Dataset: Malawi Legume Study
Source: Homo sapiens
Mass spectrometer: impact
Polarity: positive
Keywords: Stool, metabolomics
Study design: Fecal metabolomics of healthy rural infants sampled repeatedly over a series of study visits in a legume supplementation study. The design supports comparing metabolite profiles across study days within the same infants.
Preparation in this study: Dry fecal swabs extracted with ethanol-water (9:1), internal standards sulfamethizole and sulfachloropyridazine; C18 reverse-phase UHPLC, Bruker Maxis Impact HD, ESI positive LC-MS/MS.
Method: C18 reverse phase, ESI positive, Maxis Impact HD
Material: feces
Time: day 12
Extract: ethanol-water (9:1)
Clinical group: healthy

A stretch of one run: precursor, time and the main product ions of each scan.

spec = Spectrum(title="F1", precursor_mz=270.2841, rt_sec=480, ions=[(270.2810,10000),(230.1407,2279),(251.9603,623),(85.1028,541),(254.1180,492),(204.1099,475),(95.0864,426),(149.1133,393),(213.1186,361),(222.1192,361),(255.2590,361),(80.9490,344),(148.0890,328),(84.0785,311),(101.0036,311),(199.0739,279),(220.9735,279),(211.0915,262)])

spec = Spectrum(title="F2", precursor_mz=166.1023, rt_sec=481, ions=[(124.0886,10000),(150.0681,596),(125.0910,581),(148.0909,477),(81.0449,447),(124.0648,402),(125.1088,358),(126.1158,358),(125.0601,343),(102.9652,328)])

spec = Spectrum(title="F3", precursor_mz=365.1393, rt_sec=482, ions=[(365.1394,10000),(363.2289,187),(363.1635,176),(322.9999,150),(363.2604,138),(306.1382,127),(352.3759,127),(90.9803,116),(270.0631,112),(89.0622,108),(125.0594,105),(352.3285,101),(110.1042,86),(213.9241,86),(229.1419,86),(247.0703,86),(195.0699,82),(323.1617,82),(76.9621,79),(345.3176,79),(92.9786,75),(151.1062,75)])

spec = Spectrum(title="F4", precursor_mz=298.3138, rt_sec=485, ions=[(184.8895,10000),(212.1314,7540),(262.0975,6489),(252.8791,5788),(79.0550,5612),(251.0718,5612),(237.1933,4737),(215.0936,4385),(228.1353,4385),(242.1487,4385),(85.1024,4036),(101.0582,4036),(90.9779,3860),(134.0753,3860),(181.0900,3860),(240.0808,3860),(101.0230,3683),(123.0726,3333),(150.1142,3333),(182.8744,3333),(237.0992,3156),(239.0865,3156)])

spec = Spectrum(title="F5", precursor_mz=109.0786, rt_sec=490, ions=[(109.0775,10000),(97.0102,769),(88.0060,491)])

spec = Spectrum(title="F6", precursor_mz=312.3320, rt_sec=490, ions=[(312.3332,10000),(149.0618,3240),(184.8869,1543),(173.0781,1208),(95.0512,925),(273.1984,900),(270.2816,848),(286.1667,797),(80.9542,745),(123.0765,720),(242.8442,694),(275.1736,694),(310.3075,694),(97.1048,617),(297.2378,617),(111.0828,591),(195.0143,591),(283.1469,591),(310.1264,591),(166.0993,565),(181.0846,565),(230.1361,565)])

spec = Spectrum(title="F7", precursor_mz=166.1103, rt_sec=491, ions=[(124.0872,10000),(125.0734,706),(148.0796,567),(149.0995,555),(107.0628,529),(125.0882,529),(124.0646,479),(150.0716,404),(116.9683,391),(150.0932,378),(123.0801,366),(81.0446,303)])

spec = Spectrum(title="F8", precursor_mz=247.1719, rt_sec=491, ions=[(124.0888,10000),(149.0882,1250),(188.0931,644),(162.0401,606),(162.9147,587),(174.0656,549),(178.9756,530),(200.1038,530),(125.0698,493),(125.0929,474),(148.0841,474),(190.9853,454),(189.1269,417),(206.1041,417),(182.0683,379),(190.0214,379),(206.1410,360),(222.0003,360),(108.0823,322),(165.1127,303)])

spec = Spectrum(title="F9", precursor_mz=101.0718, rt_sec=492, ions=[(101.0724,10000),(100.1154,2017),(101.1163,914),(100.0710,430)])

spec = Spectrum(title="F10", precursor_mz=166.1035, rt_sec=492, ions=[(124.0885,10000),(125.0848,1542),(148.0894,1139),(84.0461,888),(149.0895,771),(107.0638,586),(126.0924,486),(125.1120,419),(151.1005,335)])

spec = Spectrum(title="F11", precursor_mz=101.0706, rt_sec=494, ions=[(101.0732,10000),(83.0860,1418),(89.0042,427),(84.0918,393)])

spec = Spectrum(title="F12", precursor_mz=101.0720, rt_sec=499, ions=[(101.0716,10000),(83.0855,1129),(98.0153,476)])

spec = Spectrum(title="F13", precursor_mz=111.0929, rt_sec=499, ions=[(111.0937,10000),(97.0121,8853),(106.0159,4497),(109.0185,4163),(107.0133,3445),(98.0086,2678),(88.0052,2345),(109.1067,1053),(88.0944,861)])

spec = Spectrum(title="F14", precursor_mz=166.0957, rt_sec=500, ions=[(124.0876,10000),(125.0726,902),(107.0594,759),(83.0649,605),(81.0433,517),(151.0538,319)])

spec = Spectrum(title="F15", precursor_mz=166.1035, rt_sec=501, ions=[(124.0882,10000),(125.0850,1602),(148.0886,1464),(150.0690,1187),(82.0258,616),(83.0576,555),(147.0968,401),(84.0573,308)])

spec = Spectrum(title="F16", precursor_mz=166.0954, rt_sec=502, ions=[(124.0880,10000),(148.0876,1469),(125.0824,517),(126.1067,435),(84.0463,381),(107.0634,367),(148.0575,313)])

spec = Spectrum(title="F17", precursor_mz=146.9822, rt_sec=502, ions=[(123.9663,10000),(146.9814,1301),(130.0275,635),(133.9648,605),(104.0089,545),(104.0446,363),(108.0532,348)])

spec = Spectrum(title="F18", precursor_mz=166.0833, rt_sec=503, ions=[(124.0883,10000),(125.0881,898),(84.0449,693),(150.0724,642),(125.0700,616),(148.0862,591),(149.0928,475),(83.0644,462),(121.9792,346),(149.0612,334),(123.0836,321)])

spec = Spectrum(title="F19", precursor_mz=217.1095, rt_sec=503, ions=[(217.1104,10000),(151.9437,1205),(120.8821,1108),(149.0964,880),(134.0989,814),(187.0950,717),(80.9486,684),(175.1021,684),(173.9854,651),(149.0737,619),(153.9378,619),(160.0109,619),(82.9418,521)])

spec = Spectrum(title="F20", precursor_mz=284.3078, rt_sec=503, ions=[(261.8970,10000),(174.1035,7406),(282.1315,6668),(149.1316,5743),(216.9254,5743),(97.0989,5554),(187.0498,5554),(153.0775,5183),(164.1216,5000),(183.0576,5000),(243.1088,5000),(97.0602,4629),(161.1070,4446),(176.0771,4446),(267.1605,4446),(84.0822,4260),(266.2911,4260),(85.1061,4074),(145.0926,4074),(80.9498,3889),(112.1197,3889),(83.0861,3703)])

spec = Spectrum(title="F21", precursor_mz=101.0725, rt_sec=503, ions=[(101.0725,10000),(83.0858,1346),(98.0002,305)])

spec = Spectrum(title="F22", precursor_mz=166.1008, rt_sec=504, ions=[(124.0889,10000),(166.0995,8784),(125.0899,1109),(148.0873,961),(84.0460,771),(107.0652,612),(163.1182,338)])

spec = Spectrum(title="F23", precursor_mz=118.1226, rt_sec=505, ions=[(118.1240,10000),(76.9368,4500)])

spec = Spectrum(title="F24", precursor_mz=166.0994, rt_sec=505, ions=[(166.0997,10000),(124.0894,8071),(148.0900,753),(125.0930,649),(125.0753,554),(149.0701,407),(150.0718,407),(149.0907,372),(84.0453,312),(151.0553,303),(96.0636,286),(108.0626,286),(75.0422,277),(110.0627,260),(122.0652,251)])

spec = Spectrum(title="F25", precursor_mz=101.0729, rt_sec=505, ions=[(101.0721,10000),(100.1124,1782)])

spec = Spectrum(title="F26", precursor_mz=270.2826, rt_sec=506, ions=[(270.2827,10000),(231.1340,1138),(156.0214,1066),(149.0847,1042),(230.1395,995),(255.2047,735),(124.0904,711),(213.1375,545),(215.1167,545),(136.0957,521),(235.1427,521),(232.9861,450),(148.0896,379)])

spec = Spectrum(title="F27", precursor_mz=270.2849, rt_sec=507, ions=[(270.2816,10000),(230.1432,4246),(109.0659,1321),(213.1324,1195),(231.1342,1069),(148.0760,944),(155.0738,944),(268.0974,849),(88.0780,786),(107.8615,723),(124.0917,723),(135.0089,723),(229.1563,692),(241.1264,660),(136.0018,629),(201.9789,629),(201.1036,566),(137.0616,535),(211.0519,535)])

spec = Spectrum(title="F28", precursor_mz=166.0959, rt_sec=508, ions=[(166.0985,10000),(124.0887,5366),(125.0840,651),(125.0728,597),(148.0888,561),(123.0931,352),(83.0617,322),(85.0414,286),(84.0461,280),(149.0608,280),(107.0618,263),(150.0869,191),(80.9494,179),(149.0882,167),(126.0875,161)])

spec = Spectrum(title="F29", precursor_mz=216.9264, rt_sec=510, ions=[(80.9499,10000),(148.0835,9735),(215.1335,8945),(95.0600,7630),(90.9742,6840),(177.1273,6050),(146.0972,5000)])

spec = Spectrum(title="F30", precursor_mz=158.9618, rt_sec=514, ions=[(90.9766,10000),(101.0825,1027),(99.0520,967),(131.0790,967),(158.9599,846)])

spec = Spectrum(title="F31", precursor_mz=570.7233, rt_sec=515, ions=[(570.7179,10000),(528.3535,1583),(300.2834,1474),(313.1928,1402),(215.1488,1295),(424.7213,1295),(81.0311,1259),(283.2764,1223),(568.4058,1187),(228.1389,1151),(253.8661,1151),(545.7157,1151),(241.0334,1043),(555.4879,1007),(335.1775,971),(99.0813,935),(157.0874,935),(568.5688,935),(190.0220,899),(209.0594,899),(285.2404,899),(342.2134,899)])

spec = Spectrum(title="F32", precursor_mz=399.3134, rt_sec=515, ions=[(135.0020,10000),(368.0057,8417),(186.8886,8157),(243.0236,7102),(397.3195,7102),(140.0664,6838),(139.0677,6579),(258.8180,6315),(266.8898,6051),(300.1035,6051),(352.8098,5787),(397.2160,5787),(257.9615,5523),(379.3141,5523),(397.1030,5523),(139.1405,5264),(197.1542,5264),(261.0647,5264),(273.2183,5264),(184.8840,5000),(233.0178,5000),(109.0668,4736)])

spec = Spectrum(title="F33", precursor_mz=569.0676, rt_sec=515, ions=[(186.1224,10000),(226.9506,6592),(310.3067,5454),(567.3536,5229),(566.5684,5000),(247.8389,4885),(157.0937,3977),(282.2813,3977),(323.1240,3750),(271.0806,3635),(533.1302,3635),(534.5321,3635),(131.0318,3296),(284.8131,3296),(123.0458,3181),(191.1779,3181),(106.9660,2954),(411.1440,2954),(270.9691,2842),(300.2834,2842),(566.4843,2842),(267.1794,2727)])

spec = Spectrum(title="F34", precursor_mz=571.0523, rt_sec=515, ions=[(571.0556,10000),(81.0313,2633),(568.5662,1830),(117.0917,1604),(184.8869,1579),(273.1818,1378),(226.9468,1354),(215.1436,1203),(140.9758,877),(337.1050,877),(255.1553,827),(267.1766,827),(99.0460,802),(252.1599,802),(118.0974,777),(133.0916,752),(201.0426,752),(140.0723,727),(431.0194,727),(369.1880,702),(569.3796,702),(256.1231,677)])

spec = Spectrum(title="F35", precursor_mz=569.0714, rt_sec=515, ions=[(226.9548,10000),(117.0896,8604),(244.1657,4517),(429.2827,4517),(170.0232,4194),(320.8287,3979),(364.1126,3979),(546.4479,3872),(80.9502,3765),(479.3655,3655),(525.1091,3655),(283.2507,3440),(299.3148,3440),(227.9612,3225),(417.2402,3225),(282.2798,3118),(271.2789,3010),(337.1070,3010),(126.0272,2903),(186.1278,2903),(367.2130,2903),(474.7278,2903)])

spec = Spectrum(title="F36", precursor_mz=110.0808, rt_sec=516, ions=[(97.0099,10000),(106.0124,4136),(97.1360,1591),(83.0610,1227)])

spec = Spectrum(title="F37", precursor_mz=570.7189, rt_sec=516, ions=[(570.7128,10000),(568.5701,1359),(117.0907,1225),(226.9456,1047),(203.1249,980),(299.2110,846),(394.1535,846),(409.2784,846),(201.1686,824),(538.0901,824),(546.5728,824),(505.4085,802),(491.0119,779),(535.3342,779),(282.2780,758),(325.2133,758),(561.3810,758),(568.4022,758),(209.0869,735),(144.0000,713),(87.0424,691),(351.2165,691)])

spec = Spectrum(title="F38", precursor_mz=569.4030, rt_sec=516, ions=[(81.0325,10000),(286.8570,9521),(184.8911,9204),(430.9145,7617),(117.0897,6982),(282.2791,6826),(566.6211,6826),(306.2148,6348),(337.1068,6030),(227.9636,5874),(300.2991,5713),(216.1472,5396),(243.2317,4919),(353.7869,4919),(355.1960,4919),(488.3200,4761),(101.0689,4602),(229.1124,4602),(87.0438,4443),(204.0259,4443),(306.7629,4443),(551.3806,4443)])

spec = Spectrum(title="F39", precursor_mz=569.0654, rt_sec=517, ions=[(117.0911,10000),(186.1223,8496),(282.2796,7417),(215.1476,5967),(291.2162,4785),(244.1619,4517),(175.1352,3708),(567.3680,3440),(81.0315,3225),(226.9514,3171),(137.1152,2366),(184.8866,2205),(337.1039,2205),(234.1745,2151),(311.1671,2097),(122.0412,1882),(286.8230,1882),(273.1847,1827),(406.7604,1827),(163.7962,1774)])

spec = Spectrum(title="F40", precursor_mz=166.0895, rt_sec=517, ions=[(124.0860,10000),(148.0845,1084),(125.0813,941),(83.0603,681),(81.0414,618),(84.0469,600),(126.0677,484),(123.0998,439),(117.0680,421),(137.1067,385),(150.0633,314)])

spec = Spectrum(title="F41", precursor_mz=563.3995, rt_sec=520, ions=[(561.3262,10000),(560.3759,3682),(117.0910,2725),(561.3958,2275),(310.3037,2246),(351.2223,1826),(560.5167,1797),(184.8899,1766),(168.0422,1616),(175.1313,1587),(282.2997,1587),(561.5273,1587),(226.9511,1437),(228.9223,1198),(428.9925,1198),(264.2690,1168),(337.1001,1138),(170.0324,1078),(362.9203,1078),(295.9022,1048),(300.3062,1048),(309.1227,1048)])

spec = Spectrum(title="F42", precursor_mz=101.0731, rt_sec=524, ions=[(101.0711,10000),(83.0856,1170),(98.0034,230)])

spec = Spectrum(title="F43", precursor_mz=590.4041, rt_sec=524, ions=[(587.5547,10000),(590.4030,6924),(588.5546,5352),(587.4771,1321),(588.3797,1305),(587.4139,1154),(184.8847,1020),(588.8932,953),(81.0322,753),(264.2715,719),(263.9686,703),(310.3089,703),(353.8027,703),(124.0770,685),(431.9799,685),(248.1693,669),(571.4324,635),(157.1320,602),(87.0426,569),(186.1208,569),(302.2091,569),(219.9251,535)])

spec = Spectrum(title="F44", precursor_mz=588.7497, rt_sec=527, ions=[(117.0908,10000),(184.8903,4968),(585.4485,4438),(175.1348,4237),(331.2198,3840),(324.8194,3510),(244.1658,3442),(342.7782,3245),(186.1225,3112),(211.1257,3112),(447.2876,2847),(586.4775,2715),(267.1786,2516),(233.0314,2384),(158.9566,2251),(81.0310,2119),(380.2308,2119),(386.9589,2119),(494.8993,2119)])

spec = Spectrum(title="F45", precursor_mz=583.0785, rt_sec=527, ions=[(117.0911,10000),(581.3322,6317),(101.0953,6002),(87.0436,5158),(186.1191,4948),(81.0327,4527),(118.0935,4104),(269.1354,4104),(235.9631,3789),(244.1617,3789),(132.1148,3580),(267.1201,3580),(294.0027,3580),(322.1981,3580),(373.9617,3474),(206.1370,3368),(304.0461,3262),(255.1608,3159),(581.2481,3159),(292.9003,3053),(309.1327,3053),(579.3559,3053)])

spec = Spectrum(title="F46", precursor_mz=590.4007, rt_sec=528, ions=[(587.5514,10000),(590.4006,9774),(588.5493,5567),(117.0929,866),(215.1419,847),(186.1234,593),(81.0310,527),(588.4103,436),(244.1628,363),(331.2133,357),(456.8327,345),(302.2111,321),(582.7349,315),(97.0656,309),(583.4038,303)])

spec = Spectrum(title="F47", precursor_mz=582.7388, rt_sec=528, ions=[(81.0304,10000),(337.1035,6665),(247.8300,6533),(117.0906,6401),(87.0473,5068),(244.1590,5068),(291.2101,5068),(447.2893,5068),(417.2437,4800),(81.0705,4268),(242.8530,4268),(258.1585,4268),(287.1918,4268),(186.1216,4133),(137.0892,3999),(184.9832,3999),(234.1736,3999),(283.1692,3867),(346.7885,3867),(580.4102,3867),(148.0453,3733),(185.9813,3601)])

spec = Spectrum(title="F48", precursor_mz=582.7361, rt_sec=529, ions=[(117.0898,10000),(175.1324,7891),(215.1439,7798),(580.5236,6973),(186.1261,5229),(87.0422,5044),(548.5242,4221),(157.1226,3853),(579.7850,3853),(331.7368,3762),(233.1741,3669),(383.9266,3669),(245.2215,3394),(299.0653,3394),(140.0254,3210),(437.2787,3210),(135.1009,2935),(273.1892,2935),(397.2703,2935),(399.9423,2935),(197.0638,2844),(227.8103,2844)])

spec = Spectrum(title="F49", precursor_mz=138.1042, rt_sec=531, ions=[(138.1030,10000),(116.9657,590),(120.0454,566),(111.0946,401),(128.9636,401),(95.0502,378)])

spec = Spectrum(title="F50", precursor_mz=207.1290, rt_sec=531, ions=[(165.1129,10000),(148.0839,3920),(150.0678,2881),(125.0710,1441),(195.9757,1441),(191.0866,1360),(164.1080,1280),(166.1167,1280),(107.0644,1241),(183.9819,1201),(162.1147,1160),(149.0908,1080),(161.0620,1080),(143.0614,1040),(189.0989,1040),(149.0716,1000),(83.0579,920),(166.0609,920),(127.0518,880),(167.0924,720),(90.9739,680),(137.0794,680)])

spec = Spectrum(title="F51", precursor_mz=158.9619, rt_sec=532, ions=[(90.9767,10000),(100.0736,1215),(102.0923,872),(116.0860,810)])

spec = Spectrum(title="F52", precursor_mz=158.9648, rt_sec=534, ions=[(90.9769,10000),(113.0750,1198),(117.9580,724),(135.9733,696),(119.0626,613)])

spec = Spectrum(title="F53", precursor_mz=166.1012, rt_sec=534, ions=[(166.0983,10000),(124.0864,9175),(148.0848,1687),(84.0451,1149),(125.0820,952),(149.0882,413),(150.0679,350),(152.0049,323),(136.1015,296),(124.0083,287),(107.0593,278)])

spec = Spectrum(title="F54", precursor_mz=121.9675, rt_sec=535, ions=[(122.0958,10000),(121.9660,6450),(122.0732,3083),(122.0255,1121),(122.0436,1075)])

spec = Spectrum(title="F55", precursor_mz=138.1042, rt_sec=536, ions=[(138.1015,10000),(123.0732,954),(116.9694,888),(110.0726,855),(98.0716,789),(121.0360,724),(99.0911,559)])

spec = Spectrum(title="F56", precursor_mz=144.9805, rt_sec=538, ions=[(121.9667,10000),(144.9814,3435),(131.9618,1028),(123.9634,310)])

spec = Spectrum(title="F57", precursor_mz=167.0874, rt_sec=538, ions=[(124.0868,10000),(125.0747,1117),(167.0910,971),(84.0421,773),(120.0849,397),(150.0096,376),(86.0598,355),(139.0883,334),(82.0263,323)])

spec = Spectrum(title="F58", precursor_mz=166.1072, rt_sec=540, ions=[(124.0872,10000),(125.0824,1418),(83.0600,598),(149.0849,319)])

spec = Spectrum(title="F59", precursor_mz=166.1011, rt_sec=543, ions=[(166.0977,10000),(124.0872,8452),(148.0834,710),(149.0798,616),(125.0796,528),(107.0588,331),(109.0783,318),(139.0957,311),(85.0539,277)])

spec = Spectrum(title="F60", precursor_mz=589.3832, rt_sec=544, ions=[(587.5507,10000),(589.3851,1185),(87.0442,413),(218.9203,406),(587.4280,399),(184.8867,353),(352.8969,333),(343.1625,326),(337.1151,306)])

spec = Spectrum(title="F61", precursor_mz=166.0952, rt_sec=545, ions=[(124.0863,10000),(166.0976,7568),(148.0858,1142),(84.0440,736),(125.0891,638),(83.0616,589),(151.0150,476),(125.0732,456)])

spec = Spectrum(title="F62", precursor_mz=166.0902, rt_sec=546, ions=[(124.0874,10000),(148.0874,909),(125.0659,768),(107.0593,533),(84.0424,525),(125.0827,360),(123.0968,313)])

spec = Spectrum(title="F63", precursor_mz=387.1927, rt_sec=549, ions=[(385.2756,10000),(341.1880,8829),(184.8951,5849),(342.1973,4254),(320.8534,4148),(356.7146,3829),(169.0332,3510),(255.1235,3085),(327.1324,3085),(80.9512,2977),(342.7761,2977),(385.1811,2977),(84.0841,2872),(220.0384,2766),(221.1121,2766),(162.0536,2446),(250.9844,2340),(310.8980,2340),(327.2021,2340),(90.9750,2127),(382.2518,2021),(385.0754,2021)])
